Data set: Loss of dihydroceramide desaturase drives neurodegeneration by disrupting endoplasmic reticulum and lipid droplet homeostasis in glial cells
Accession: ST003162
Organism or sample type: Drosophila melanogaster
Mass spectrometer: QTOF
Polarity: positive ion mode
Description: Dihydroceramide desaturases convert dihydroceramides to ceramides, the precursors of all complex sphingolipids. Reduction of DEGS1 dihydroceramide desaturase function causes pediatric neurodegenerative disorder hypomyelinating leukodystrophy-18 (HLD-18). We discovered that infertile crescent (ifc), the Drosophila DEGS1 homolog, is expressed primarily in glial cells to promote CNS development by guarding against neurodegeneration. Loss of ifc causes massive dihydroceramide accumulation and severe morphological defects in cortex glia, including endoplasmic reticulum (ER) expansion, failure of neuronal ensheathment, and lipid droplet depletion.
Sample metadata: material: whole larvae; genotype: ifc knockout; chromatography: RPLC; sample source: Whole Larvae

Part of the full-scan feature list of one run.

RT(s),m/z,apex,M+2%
889,1125.273,1.6e3,-
890,1140.283,3.4e3,-
890,1523.037,2.0e3,-
890,1521.534,1.6e3,-
890,1522.538,2.4e3,-
890,783.505,2.4e3,-
890,1532.529,1.6e3,-
890,1583.012,1.5e3,-
891,831.499,9.0e3,17
891,716.522,5.1e3,-
891,1512.536,1.3e3,-
891,1167.765,2.1e3,-
892,366.373,1.6e3,-
892,775.519,1.5e3,-
892,859.638,4.2e3,-
892,798.512,2.5e3,-
892,1185.272,1.4e3,-
892,494.566,1.4e3,-
893,853.476,2.1e3,-
893,815.494,1.7e3,-
893,122.054,1.8e3,-
893,784.508,1.4e3,-
894,774.575,2.3e3,-
894,951.468,1.9e3,-
894,882.479,1.5e3,-
894,934.484,1.4e3,-
894,956.483,1.4e3,-
894,839.503,1.3e3,-
894,837.497,8.2e3,-
894,760.494,4.6e3,-
894,798.948,3.8e3,-
895,987.782,2.4e3,-
895,584.525,2.2e3,-
895,367.336,1.8e3,-
895,283.227,8.1e3,-
895,810.484,6.9e3,43
895,888.494,6.7e3,-
895,483.405,3.3e3,-
895,517.386,2.0e3,-
895,799.953,1.9e3,-
895,690.506,1.6e3,-
895,688.493,1.3e3,-
896,512.430,2.4e3,-
896,838.500,3.9e3,-
896,429.430,1.4e3,-
897,764.520,2.0e3,-
897,1104.278,1.4e3,-
897,447.347,2.4e3,-
898,142.159,1.3e3,-
898,111.091,1.5e3,-
898,93.037,1.4e3,-
898,85.076,1.3e3,-
899,756.483,3.3e3,-
899,940.510,3.2e3,-
899,740.015,2.9e3,-
899,860.521,1.3e3,-
899,1392.004,3.3e3,44
899,1413.985,2.7e3,40
899,123.090,1.5e3,-
899,1435.977,1.4e3,-
900,837.533,5.6e3,-
900,762.577,3.6e3,-
900,873.485,3.3e3,24
900,782.566,1.8e3,-
900,239.225,1.6e3,-
900,280.264,1.4e3,-
900,742.479,7.3e3,20
900,444.405,3.9e3,-
900,512.503,1.6e3,-
900,1518.981,1.4e3,38
901,763.594,8.0e3,14
901,700.431,7.3e3,14
901,427.378,5.5e3,-
901,879.496,5.0e3,17
901,749.579,4.6e3,-
901,936.653,2.7e3,-
901,1496.998,1.9e3,62
901,858.588,1.9e3,-
901,100.076,1.6e3,-
901,90.119,1.3e3,-
901,1323.943,3.8e3,40
901,1345.924,2.0e3,-
901,131.112,1.7e3,-
901,138.092,1.6e3,-
901,441.299,1.6e3,-
901,774.427,1.4e3,-
901,520.436,1.3e3,-
901,123.088,1.3e3,-
902,740.519,9.0e3,-
902,706.439,8.0e3,9
902,528.498,2.5e3,-
902,514.484,2.3e3,-
902,721.546,1.8e3,-
902,860.420,1.4e3,-
902,449.360,2.4e3,-
903,714.505,2.3e3,-
903,391.284,1.4e3,-
903,790.536,1.7e3,-
903,85.051,1.6e3,-
903,625.588,1.3e3,-
904,765.530,3.9e3,-
904,186.222,1.5e3,-
904,57.070,1.5e3,-
904,1461.988,1.4e3,-
904,769.555,6.2e3,-
904,914.510,4.4e3,-
904,1440.002,3.1e3,38
904,987.782,1.9e3,-
905,863.512,5.4e3,22
905,1487.541,2.1e3,-
905,862.496,1.4e3,-
905,1418.020,4.5e3,47
906,716.522,4.6e3,-
906,1143.302,2.5e3,-
906,840.505,2.4e3,-
906,397.755,1.6e3,-
906,1206.789,1.6e3,-
906,908.492,1.3e3,-
906,1488.079,2.9e3,-
906,484.408,1.5e3,-
906,1508.064,1.3e3,-
907,769.048,2.2e3,-
907,1179.305,1.6e3,-
907,838.534,1.4e3,-
907,700.490,1.4e3,-
907,767.545,8.6e3,-
907,184.073,5.3e3,-
907,1534.582,3.8e3,-
907,1143.803,2.9e3,-
907,1145.314,2.8e3,-
907,775.528,2.0e3,-
907,876.504,1.5e3,-
907,1614.059,1.4e3,-
908,1523.084,4.3e3,-
908,483.405,3.6e3,-
908,1537.086,1.8e3,-
908,1574.067,1.6e3,-
908,755.039,1.5e3,-
908,1591.075,1.5e3,-
908,1585.060,1.4e3,-
908,467.401,1.3e3,-
908,776.533,1.3e3,-
908,976.479,1.3e3,-
908,1187.796,1.3e3,-
908,1486.083,6.5e3,-
908,1510.577,2.4e3,-
909,885.655,3.6e3,-
909,954.499,3.0e3,-
909,1511.577,2.0e3,-
909,824.528,1.8e3,-
909,1517.063,1.8e3,-
910,804.477,2.2e3,-
910,800.590,1.8e3,-
911,861.632,1.8e3,-
911,798.469,1.4e3,-
911,1122.275,1.4e3,-
911,1489.009,1.6e3,-
912,1466.018,4.9e3,54
912,1447.998,2.8e3,42
912,285.240,2.8e3,-
913,743.484,5.8e3,-
913,1469.980,1.3e3,50
913,280.264,2.1e3,-
913,1013.798,1.9e3,-
913,800.444,1.7e3,-
914,721.502,5.3e3,-
914,1419.940,2.4e3,43
914,886.436,1.7e3,-
914,1397.956,9.3e3,38
914,775.596,8.1e3,-
914,123.086,1.6e3,-
914,727.505,1.3e3,-
915,732.455,8.4e3,11
915,538.446,3.4e3,-
915,209.191,2.5e3,-
915,488.394,1.7e3,-
915,772.444,1.5e3,-
915,1322.993,1.5e3,-
916,1039.814,7.3e3,27
916,657.494,4.7e3,18
916,550.380,1.9e3,-
916,494.493,1.6e3,-
916,774.529,1.3e3,-
917,610.573,8.1e3,11
917,582.509,3.2e3,-
917,149.023,2.2e3,-
917,1549.030,2.5e3,41
917,543.403,2.0e3,-
917,1406.020,1.9e3,47
917,1571.011,1.5e3,52
917,228.196,1.3e3,-
918,962.669,3.9e3,-
918,425.363,3.9e3,-
918,776.596,5.6e3,-
919,899.503,3.9e3,25
919,122.054,2.0e3,-
919,948.653,1.5e3,-
919,905.512,4.9e3,18
919,1001.798,3.3e3,30
919,963.671,2.2e3,-
920,453.394,6.8e3,-
920,471.405,1.5e3,-
920,963.782,1.6e3,-
921,509.360,5.2e3,15
921,640.587,2.8e3,-
921,271.227,2.5e3,-
921,510.363,2.2e3,-
921,572.522,1.5e3,-
921,586.503,1.4e3,-
922,521.381,4.4e3,-
922,792.550,2.7e3,-
922,600.519,2.2e3,-
922,914.511,1.7e3,-
923,769.499,6.1e3,17
923,537.356,1.7e3,-
923,791.545,2.9e3,-
923,123.090,1.7e3,-
923,848.637,1.4e3,-
924,889.528,3.5e3,-
924,940.525,3.1e3,20
924,864.513,1.9e3,-
924,791.481,1.6e3,-
924,840.621,8.7e3,20
924,368.425,2.4e3,-
924,743.539,1.8e3,-
925,872.538,8.1e3,18
925,93.037,1.5e3,-
925,980.513,1.8e3,-
925,589.360,1.5e3,-
925,793.557,1.4e3,-
926,684.457,2.1e3,-
926,911.670,1.5e3,-
926,637.596,2.4e3,-
926,593.372,1.8e3,-
927,1564.129,3.1e3,44
927,824.484,1.4e3,-
927,518.431,1.3e3,-
927,599.389,6.2e3,-
927,209.190,4.5e3,-
927,830.491,3.8e3,16
927,616.379,1.8e3,-
927,301.238,1.7e3,-
927,729.346,1.4e3,-
927,109.101,1.4e3,-
928,582.509,4.1e3,-
928,568.492,2.7e3,-
928,887.648,1.6e3,-
928,327.252,1.6e3,-
928,591.381,1.4e3,-
928,636.592,4.4e3,-
928,596.524,4.1e3,-
928,570.455,4.0e3,-
928,543.402,2.1e3,-
929,506.453,4.8e3,12
929,575.409,3.3e3,-
929,538.447,2.6e3,35
929,191.179,2.3e3,-
929,97.064,1.7e3,-
929,563.503,1.7e3,-
929,823.531,1.5e3,-
930,676.491,3.5e3,-
930,426.367,1.4e3,-
930,747.519,5.2e3,16
930,282.279,2.8e3,-
931,419.316,5.6e3,-
931,355.285,1.8e3,-
931,1500.026,1.7e3,47
931,85.910,1.7e3,-
931,677.495,1.4e3,-
932,1496.063,3.7e3,51
932,1458.051,1.7e3,42
932,801.611,7.2e3,-
932,912.451,2.2e3,-
932,1518.047,2.2e3,54
932,772.562,1.9e3,-
932,1450.489,1.8e3,-
933,1471.969,3.9e3,48
933,798.460,1.6e3,-
933,802.612,6.1e3,-
933,397.348,2.4e3,-
933,774.445,2.4e3,-
933,788.602,2.0e3,-
933,101.115,1.4e3,-
933,733.482,1.3e3,-
934,878.574,3.9e3,-
934,861.548,2.6e3,-
934,512.503,2.1e3,-
934,1493.953,2.0e3,-
934,567.439,1.3e3,-
934,136.112,2.0e3,-
934,755.469,1.6e3,-
934,820.442,1.5e3,-
934,794.575,1.4e3,-
935,712.512,3.5e3,-
935,799.533,3.2e3,23
935,834.522,1.5e3,-
935,826.458,2.5e3,-
935,750.518,1.7e3,-
935,399.362,1.3e3,-
936,552.462,4.6e3,-
936,296.258,2.5e3,-
936,573.392,1.7e3,-
936,369.384,1.3e3,-
937,557.418,5.2e3,15
937,201.103,2.6e3,-
937,123.087,1.8e3,-
938,392.331,6.4e3,-
938,285.240,2.8e3,-
938,155.129,2.7e3,-
938,537.374,2.6e3,-
938,522.394,1.4e3,-
938,274.274,4.6e3,-
938,553.462,3.6e3,-
938,796.584,3.4e3,21
938,598.539,2.7e3,-
938,391.285,2.0e3,-
938,625.590,1.9e3,-
938,537.368,1.8e3,-
938,589.519,1.7e3,-
938,570.507,1.5e3,-
939,517.429,4.8e3,-
939,575.409,2.7e3,-
939,97.064,2.5e3,-
939,568.492,2.3e3,-
939,584.522,1.4e3,-
939,271.227,7.6e3,-
939,85.051,3.5e3,-
939,104.107,2.0e3,-
939,100.076,1.9e3,-
939,230.248,1.5e3,-
940,601.519,8.6e3,13
940,795.514,5.3e3,-
940,773.533,3.6e3,-
940,97.075,2.6e3,-
940,420.321,2.2e3,-
940,191.180,2.1e3,-
940,121.101,1.6e3,-
940,667.376,1.5e3,-
940,596.524,4.3e3,-
940,113.082,3.2e3,-
940,403.233,3.0e3,-
940,209.191,2.9e3,-
940,497.420,2.2e3,-
940,729.346,2.2e3,-
940,817.496,2.0e3,-
940,661.359,1.4e3,-
941,599.389,6.2e3,13
941,582.509,4.1e3,-
941,153.139,3.0e3,-
941,593.372,2.3e3,-
941,616.379,1.8e3,-
941,88.087,3.6e3,-
941,118.123,2.4e3,-
941,589.361,2.2e3,-
941,504.353,1.6e3,-
942,125.107,3.9e3,-
942,506.421,1.7e3,-
942,633.506,1.5e3,-
942,129.102,1.3e3,-
943,490.338,1.5e3,-
943,441.298,2.1e3,-
943,226.952,1.3e3,-
944,198.953,1.4e3,-
944,320.256,1.4e3,-
944,239.225,4.9e3,30
944,139.123,2.8e3,-
944,768.571,2.5e3,-
944,111.091,2.1e3,-
944,662.607,1.6e3,-
944,397.378,1.4e3,-
945,698.486,3.4e3,18
945,225.209,1.9e3,-
945,220.935,1.7e3,-
945,425.215,1.8e3,-
945,318.242,1.5e3,-
946,317.242,2.3e3,-
946,90.119,1.4e3,-
946,114.091,1.3e3,-
946,167.154,1.3e3,-
946,85.076,1.3e3,-
947,333.335,1.6e3,-
947,744.495,3.6e3,-
947,775.531,1.7e3,-
947,52.005,1.3e3,-
948,808.522,3.2e3,25
948,764.583,2.0e3,-
948,142.159,1.4e3,-
948,846.457,1.5e3,-
949,57.070,2.0e3,-
949,774.528,3.2e3,-
949,827.627,2.7e3,30
949,869.463,1.4e3,-
950,557.418,4.9e3,-
950,778.477,3.9e3,26
950,304.300,2.8e3,-
950,599.503,2.7e3,-
950,138.092,2.7e3,-
950,552.463,2.6e3,-
950,841.643,4.4e3,20
950,598.541,4.0e3,-
